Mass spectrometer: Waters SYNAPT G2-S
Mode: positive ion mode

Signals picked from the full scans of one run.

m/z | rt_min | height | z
1132.296 | 19.26 | 7.8e2 | -
763.207 | 19.26 | 5.3e2 | 1
753.225 | 19.26 | 4.8e2 | -
332.907 | 19.26 | 4.2e2 | -
949.260 | 19.29 | 4.3e2 | -
202.177 | 19.29 | 4.1e2 | -
346.304 | 19.30 | 4.6e2 | -
516.230 | 19.30 | 6.5e2 | -
539.154 | 19.31 | 6.1e2 | -
341.013 | 19.31 | 4.4e2 | -
1131.310 | 19.32 | 7.8e2 | -
422.464 | 19.32 | 4.7e2 | -
710.198 | 19.32 | 4.4e2 | 1
376.351 | 19.32 | 4.3e2 | -
516.234 | 19.36 | 6.4e2 | -
910.254 | 19.39 | 4.0e2 | -
348.320 | 19.45 | 8.1e2 | -
112.895 | 19.46 | 5.6e2 | -
154.084 | 19.46 | 4.6e2 | -
614.169 | 19.46 | 7.0e2 | -
985.260 | 19.46 | 5.3e2 | -
875.259 | 19.46 | 5.2e2 | -
333.035 | 19.46 | 5.2e2 | -
522.592 | 19.46 | 4.8e2 | -
542.555 | 19.46 | 4.4e2 | -
333.024 | 19.46 | 4.0e2 | -
984.267 | 19.48 | 6.9e2 | -
911.240 | 19.48 | 4.7e2 | -
332.995 | 19.48 | 4.2e2 | -
837.216 | 19.52 | 4.6e2 | 1
1132.294 | 19.53 | 6.7e2 | -
1021.288 | 19.58 | 8.1e2 | -
875.251 | 19.58 | 7.0e2 | 1
1023.287 | 19.58 | 5.2e2 | -
571.588 | 19.60 | 3.9e2 | -
947.280 | 19.63 | 4.6e2 | -
253.114 | 19.64 | 4.5e2 | -
1057.287 | 19.65 | 7.4e2 | -
327.376 | 19.65 | 7.3e2 | -
286.305 | 19.65 | 4.6e2 | -
516.230 | 19.65 | 6.4e2 | -
688.194 | 19.67 | 7.9e2 | -
129.100 | 19.67 | 4.0e2 | -
268.260 | 19.69 | 4.0e2 | -
836.215 | 19.69 | 4.6e2 | -
422.467 | 19.72 | 4.5e2 | -
910.241 | 19.73 | 7.0e2 | -
836.225 | 19.73 | 7.2e2 | -
721.492 | 19.73 | 4.3e2 | -
332.299 | 19.73 | 5.1e2 | 1
1130.318 | 19.74 | 5.2e2 | -
182.079 | 19.74 | 4.0e2 | -
753.223 | 19.74 | 5.1e2 | -
710.194 | 19.82 | 4.2e2 | -
332.994 | 19.84 | 4.9e2 | -
332.575 | 19.84 | 4.2e2 | 2
874.252 | 19.84 | 6.8e2 | -
332.942 | 19.84 | 4.2e2 | -
346.305 | 19.85 | 4.4e2 | -
753.223 | 19.85 | 5.2e2 | -
571.590 | 19.86 | 4.3e2 | -
614.165 | 19.86 | 3.9e2 | -
762.198 | 19.86 | 5.1e2 | -
539.153 | 19.86 | 5.0e2 | -
333.029 | 19.86 | 4.7e2 | -
280.091 | 19.89 | 4.7e2 | -
335.339 | 19.89 | 4.2e2 | -
1021.290 | 19.89 | 3.9e2 | -
1129.309 | 19.90 | 4.8e2 | -
542.557 | 19.90 | 4.1e2 | -
836.222 | 19.93 | 8.2e2 | -
614.171 | 19.93 | 5.5e2 | -
332.976 | 19.93 | 5.4e2 | -
910.237 | 19.93 | 4.6e2 | -
530.521 | 19.96 | 4.1e2 | 1
983.271 | 19.98 | 7.0e2 | -
875.256 | 19.98 | 4.3e2 | -
948.274 | 19.99 | 6.9e2 | 1
488.502 | 19.99 | 6.1e2 | -
422.465 | 19.99 | 4.6e2 | -
333.049 | 19.99 | 4.5e2 | -
124.085 | 20.06 | 4.3e2 | -
1058.265 | 20.06 | 5.8e2 | -
80.947 | 20.06 | 4.9e2 | -
460.471 | 20.07 | 7.5e2 | -
539.154 | 20.07 | 5.0e2 | -
269.300 | 20.07 | 4.3e2 | -
332.952 | 20.07 | 3.9e2 | -
910.229 | 20.07 | 4.0e2 | -
874.260 | 20.08 | 5.0e2 | -
332.924 | 20.08 | 4.0e2 | -
1022.285 | 20.08 | 4.0e2 | -
947.269 | 20.10 | 6.4e2 | -
111.090 | 20.10 | 6.2e2 | -
366.403 | 20.10 | 5.0e2 | -
128.117 | 20.11 | 6.9e2 | -
140.000 | 20.11 | 5.3e2 | -
516.231 | 20.11 | 4.8e2 | 1
1132.292 | 20.12 | 5.9e2 | 1
327.376 | 20.13 | 5.2e2 | -
948.278 | 20.16 | 4.5e2 | -
332.991 | 20.19 | 4.5e2 | -
212.232 | 20.20 | 7.2e2 | -
332.979 | 20.20 | 4.7e2 | -
333.030 | 20.20 | 4.1e2 | -
332.936 | 20.25 | 4.6e2 | -
984.270 | 20.27 | 6.1e2 | -
710.194 | 20.27 | 5.6e2 | 1
114.892 | 20.30 | 5.9e2 | -
268.258 | 20.30 | 4.0e2 | -
327.377 | 20.32 | 4.2e2 | -
949.277 | 20.33 | 4.0e2 | -
376.352 | 20.35 | 5.1e2 | -
332.940 | 20.35 | 4.7e2 | -
80.947 | 20.35 | 4.0e2 | -
911.242 | 20.35 | 5.7e2 | -
763.206 | 20.35 | 4.6e2 | -
550.627 | 20.35 | 7.7e2 | -
256.962 | 20.37 | 5.2e2 | -
985.257 | 20.37 | 4.7e2 | -
837.223 | 20.40 | 4.3e2 | -
374.335 | 20.41 | 4.7e2 | -
332.958 | 20.41 | 4.5e2 | -
571.591 | 20.41 | 4.3e2 | -
1058.265 | 20.41 | 6.4e2 | -
984.251 | 20.49 | 4.7e2 | -
332.982 | 20.49 | 4.3e2 | -
1131.278 | 20.49 | 3.9e2 | -
1059.275 | 20.51 | 4.4e2 | -
332.998 | 20.53 | 4.1e2 | -
256.959 | 20.55 | 4.7e2 | -
324.731 | 20.55 | 4.2e2 | -
333.041 | 20.58 | 4.2e2 | -
1058.294 | 20.58 | 3.9e2 | -
753.228 | 20.59 | 4.1e2 | -
874.258 | 20.61 | 5.3e2 | -
873.251 | 20.61 | 4.0e2 | -
346.342 | 20.62 | 6.4e2 | -
335.339 | 20.62 | 5.8e2 | -
332.942 | 20.62 | 5.5e2 | -
341.013 | 20.62 | 5.2e2 | -
332.300 | 20.62 | 4.1e2 | 1
348.316 | 20.63 | 4.4e2 | -
402.402 | 20.71 | 7.3e2 | -
542.558 | 20.75 | 5.3e2 | 1
253.114 | 20.75 | 4.4e2 | -
286.305 | 20.75 | 4.3e2 | -
1059.277 | 20.79 | 6.4e2 | -
333.042 | 20.79 | 4.9e2 | -
570.449 | 20.79 | 4.3e2 | -
515.226 | 20.80 | 5.0e2 | -
710.197 | 20.80 | 4.6e2 | -
332.864 | 20.80 | 4.0e2 | -
440.203 | 20.80 | 5.2e2 | -
269.300 | 20.80 | 4.1e2 | -
873.255 | 20.82 | 4.9e2 | -
710.189 | 20.82 | 4.1e2 | -
836.230 | 20.82 | 7.0e2 | -
346.305 | 20.82 | 5.6e2 | -
182.079 | 20.82 | 5.6e2 | -
503.100 | 20.83 | 5.6e2 | -
269.096 | 20.85 | 6.3e2 | -
128.117 | 20.85 | 5.9e2 | -
542.560 | 20.85 | 5.2e2 | -
124.086 | 20.85 | 4.1e2 | -
538.153 | 20.85 | 7.1e2 | 1
429.081 | 20.85 | 5.7e2 | -
332.893 | 20.85 | 4.3e2 | -
571.591 | 20.85 | 4.1e2 | -
80.947 | 20.88 | 7.4e2 | -
215.253 | 20.92 | 5.5e2 | -
948.271 | 20.94 | 4.7e2 | -
332.961 | 20.97 | 7.0e2 | -
332.297 | 20.97 | 4.0e2 | 2
253.115 | 21.01 | 4.0e2 | -
327.374 | 21.02 | 4.0e2 | -
614.477 | 21.02 | 4.3e2 | -
306.305 | 21.05 | 7.1e2 | -
947.275 | 21.05 | 4.0e2 | -
1059.272 | 21.06 | 5.3e2 | -
332.926 | 21.06 | 4.7e2 | -
488.508 | 21.06 | 4.2e2 | -
96.921 | 21.06 | 7.2e2 | -
202.177 | 21.06 | 5.7e2 | -
985.262 | 21.06 | 4.1e2 | -
333.039 | 21.07 | 4.0e2 | -
232.916 | 21.08 | 4.8e2 | -
117.953 | 21.13 | 7.8e2 | -
943.284 | 21.17 | 4.0e2 | -
947.265 | 21.18 | 4.2e2 | -
348.321 | 21.20 | 7.5e2 | -
710.195 | 21.23 | 5.7e2 | -
280.092 | 21.23 | 5.6e2 | -
528.507 | 21.23 | 4.0e2 | -
97.990 | 21.25 | 4.9e2 | -
170.126 | 21.25 | 4.8e2 | -
766.254 | 21.25 | 3.9e2 | -
149.024 | 21.25 | 6.8e2 | -
614.166 | 21.25 | 5.3e2 | -
422.463 | 21.25 | 5.0e2 | -
202.177 | 21.27 | 6.3e2 | -
551.623 | 21.28 | 7.6e2 | -
346.341 | 21.28 | 4.6e2 | -
503.093 | 21.28 | 5.0e2 | -
340.704 | 21.28 | 4.0e2 | -
327.376 | 21.28 | 4.8e2 | -
488.500 | 21.29 | 5.9e2 | -
114.892 | 21.29 | 7.1e2 | -
342.702 | 21.29 | 4.3e2 | -
332.955 | 21.29 | 3.9e2 | -
539.159 | 21.30 | 4.2e2 | -
949.261 | 21.34 | 7.6e2 | 1
948.270 | 21.34 | 7.4e2 | -
874.248 | 21.34 | 7.2e2 | -
873.251 | 21.34 | 6.6e2 | -
232.915 | 21.34 | 5.5e2 | -
332.938 | 21.39 | 4.4e2 | -
753.221 | 21.40 | 4.0e2 | -
364.316 | 21.42 | 4.3e2 | -
516.528 | 21.45 | 8.0e2 | -
488.501 | 21.45 | 5.1e2 | -
332.929 | 21.45 | 4.3e2 | -
429.080 | 21.46 | 5.0e2 | -
530.520 | 21.50 | 4.1e2 | -
721.496 | 21.50 | 4.0e2 | -
1132.292 | 21.50 | 7.0e2 | 1
688.190 | 21.51 | 7.7e2 | -
208.873 | 21.51 | 4.9e2 | -
332.965 | 21.51 | 4.1e2 | -
873.259 | 21.52 | 4.2e2 | -
335.338 | 21.59 | 5.4e2 | -
1056.298 | 21.59 | 5.1e2 | -
515.223 | 21.59 | 4.4e2 | -
837.227 | 21.59 | 4.4e2 | -
689.187 | 21.62 | 4.1e2 | -
114.892 | 21.63 | 7.3e2 | -
341.012 | 21.63 | 5.0e2 | -
280.093 | 21.63 | 4.7e2 | -
1058.282 | 21.66 | 8.1e2 | 1
762.215 | 21.66 | 5.5e2 | -
837.221 | 21.66 | 5.1e2 | -
540.435 | 21.66 | 4.1e2 | -
333.027 | 21.67 | 5.3e2 | -
232.916 | 21.67 | 4.6e2 | -
208.873 | 21.67 | 4.2e2 | -
538.158 | 21.67 | 7.6e2 | -
332.297 | 21.67 | 4.5e2 | -
710.198 | 21.67 | 6.3e2 | -
269.097 | 21.67 | 5.7e2 | -
332.916 | 21.67 | 4.4e2 | -
158.010 | 21.68 | 5.7e2 | -
327.376 | 21.69 | 4.1e2 | -
836.228 | 21.73 | 7.8e2 | -
215.253 | 21.73 | 5.3e2 | -
985.256 | 21.74 | 6.4e2 | -
570.581 | 21.74 | 6.2e2 | -
753.226 | 21.74 | 5.6e2 | -
542.556 | 21.74 | 5.0e2 | -
280.093 | 21.75 | 5.3e2 | -
874.254 | 21.79 | 8.2e2 | 1
947.264 | 21.79 | 7.5e2 | 1
873.250 | 21.79 | 7.3e2 | -
460.465 | 21.79 | 4.2e2 | -
1021.288 | 21.79 | 4.0e2 | -
488.501 | 21.81 | 4.0e2 | -
710.196 | 21.83 | 5.2e2 | -
1132.303 | 21.84 | 5.1e2 | -
414.639 | 21.84 | 4.3e2 | -
503.100 | 21.84 | 4.9e2 | -
984.245 | 21.85 | 6.8e2 | -
612.183 | 21.85 | 6.4e2 | -
1129.311 | 21.90 | 7.0e2 | -
910.226 | 21.90 | 5.1e2 | -
388.387 | 21.90 | 8.0e2 | 1
1128.279 | 21.90 | 6.3e2 | -
341.011 | 21.90 | 5.3e2 | -
366.403 | 21.91 | 4.3e2 | -
332.975 | 21.92 | 4.3e2 | -
570.588 | 21.93 | 6.5e2 | -
516.234 | 21.95 | 7.6e2 | -
1133.296 | 21.95 | 5.5e2 | -
348.320 | 21.95 | 7.6e2 | -
96.921 | 21.95 | 6.0e2 | -
763.196 | 21.95 | 4.0e2 | -
210.869 | 21.95 | 4.0e2 | -
460.476 | 22.03 | 5.1e2 | -
128.117 | 22.05 | 5.4e2 | -
346.126 | 22.07 | 4.1e2 | -
440.205 | 22.07 | 4.4e2 | -
332.956 | 22.09 | 4.9e2 | -
215.255 | 22.09 | 4.9e2 | -
911.238 | 22.10 | 3.9e2 | -
710.191 | 22.11 | 4.7e2 | -
551.623 | 22.11 | 7.7e2 | -
948.266 | 22.12 | 5.2e2 | -
333.049 | 22.12 | 4.9e2 | -
240.231 | 22.12 | 4.0e2 | -
269.095 | 22.14 | 6.0e2 | -
332.372 | 22.15 | 4.2e2 | -
332.971 | 22.15 | 4.1e2 | -
232.917 | 22.15 | 3.9e2 | -
503.096 | 22.17 | 4.5e2 | -
614.170 | 22.18 | 6.0e2 | -
875.251 | 22.18 | 5.4e2 | 1
332.903 | 22.18 | 4.8e2 | -
515.226 | 22.18 | 5.9e2 | -
402.405 | 22.18 | 4.6e2 | -
346.341 | 22.18 | 4.0e2 | -
516.234 | 22.19 | 8.1e2 | -
388.384 | 22.27 | 7.0e2 | -
542.557 | 22.27 | 5.2e2 | -
910.233 | 22.28 | 5.3e2 | -
124.085 | 22.28 | 5.6e2 | -
335.332 | 22.35 | 4.3e2 | -
488.499 | 22.35 | 5.2e2 | -
752.211 | 22.40 | 4.2e2 | -
538.154 | 22.41 | 7.5e2 | -
516.229 | 22.41 | 7.0e2 | -
415.032 | 22.41 | 4.1e2 | -
111.090 | 22.45 | 7.1e2 | -
873.251 | 22.45 | 6.4e2 | 1
528.506 | 22.45 | 4.3e2 | -
688.188 | 22.49 | 6.9e2 | -
327.377 | 22.49 | 6.4e2 | -
333.056 | 22.49 | 4.2e2 | -
910.233 | 22.52 | 7.1e2 | -
240.229 | 22.53 | 6.7e2 | -
332.299 | 22.53 | 5.6e2 | -
1132.303 | 22.54 | 5.1e2 | -
570.582 | 22.59 | 4.4e2 | -
949.267 | 22.60 | 6.2e2 | -
948.271 | 22.60 | 5.2e2 | -
763.205 | 22.60 | 4.6e2 | 1
1132.293 | 22.60 | 6.8e2 | 1
348.320 | 22.61 | 7.3e2 | -
332.933 | 22.62 | 4.5e2 | -
1059.281 | 22.63 | 6.0e2 | -
910.252 | 22.70 | 5.1e2 | -
488.502 | 22.70 | 6.7e2 | -
911.236 | 22.70 | 4.3e2 | -
269.299 | 22.70 | 4.5e2 | -
985.256 | 22.71 | 5.2e2 | -
117.953 | 22.75 | 6.5e2 | -
874.259 | 22.75 | 5.2e2 | 1
332.995 | 22.75 | 4.0e2 | -
356.067 | 22.75 | 4.0e2 | -
402.402 | 22.77 | 6.6e2 | -
111.090 | 22.77 | 5.8e2 | -
346.307 | 22.77 | 4.6e2 | -
763.209 | 22.77 | 5.5e2 | -
1132.288 | 22.78 | 6.0e2 | -
753.224 | 22.78 | 4.5e2 | -
551.629 | 22.79 | 4.2e2 | -
333.058 | 22.79 | 4.2e2 | -
149.024 | 22.80 | 8.0e2 | -
269.095 | 22.80 | 6.1e2 | -
949.276 | 22.80 | 4.3e2 | 1
516.229 | 22.83 | 4.0e2 | -
114.892 | 22.83 | 7.7e2 | -
422.464 | 22.83 | 5.3e2 | -
80.947 | 22.83 | 5.0e2 | -
530.520 | 22.84 | 4.0e2 | -
149.024 | 22.93 | 4.7e2 | -
1132.289 | 22.94 | 6.3e2 | -
528.504 | 22.94 | 4.7e2 | -
333.008 | 22.94 | 4.1e2 | -
429.081 | 22.94 | 5.3e2 | -
340.704 | 22.94 | 4.0e2 | -
762.216 | 22.95 | 6.3e2 | -
332.300 | 22.95 | 4.0e2 | -
332.294 | 22.97 | 4.0e2 | -
948.271 | 22.98 | 5.7e2 | -
327.376 | 23.00 | 6.4e2 | -
1132.296 | 23.01 | 7.5e2 | 1
1131.277 | 23.01 | 5.5e2 | -
124.085 | 23.01 | 4.8e2 | -
984.271 | 23.03 | 4.2e2 | -
333.041 | 23.05 | 4.2e2 | -
763.204 | 23.05 | 4.0e2 | 1
766.255 | 23.06 | 4.9e2 | -
837.218 | 23.06 | 5.2e2 | -
570.595 | 23.06 | 4.0e2 | -
873.252 | 23.11 | 7.3e2 | -
948.261 | 23.11 | 5.3e2 | -
1022.286 | 23.11 | 4.8e2 | 1
542.557 | 23.12 | 5.2e2 | 1
571.593 | 23.14 | 4.7e2 | -
332.897 | 23.15 | 4.1e2 | -
710.193 | 23.17 | 5.9e2 | -
688.193 | 23.17 | 5.5e2 | -
762.194 | 23.18 | 5.9e2 | -
117.953 | 23.18 | 5.0e2 | -
874.253 | 23.18 | 4.1e2 | -
269.095 | 23.18 | 5.3e2 | -
911.240 | 23.18 | 4.9e2 | 1
710.199 | 23.20 | 5.9e2 | -
488.504 | 23.20 | 5.5e2 | -
515.222 | 23.22 | 5.4e2 | -
1059.275 | 23.22 | 5.1e2 | 1
332.972 | 23.22 | 4.3e2 | -
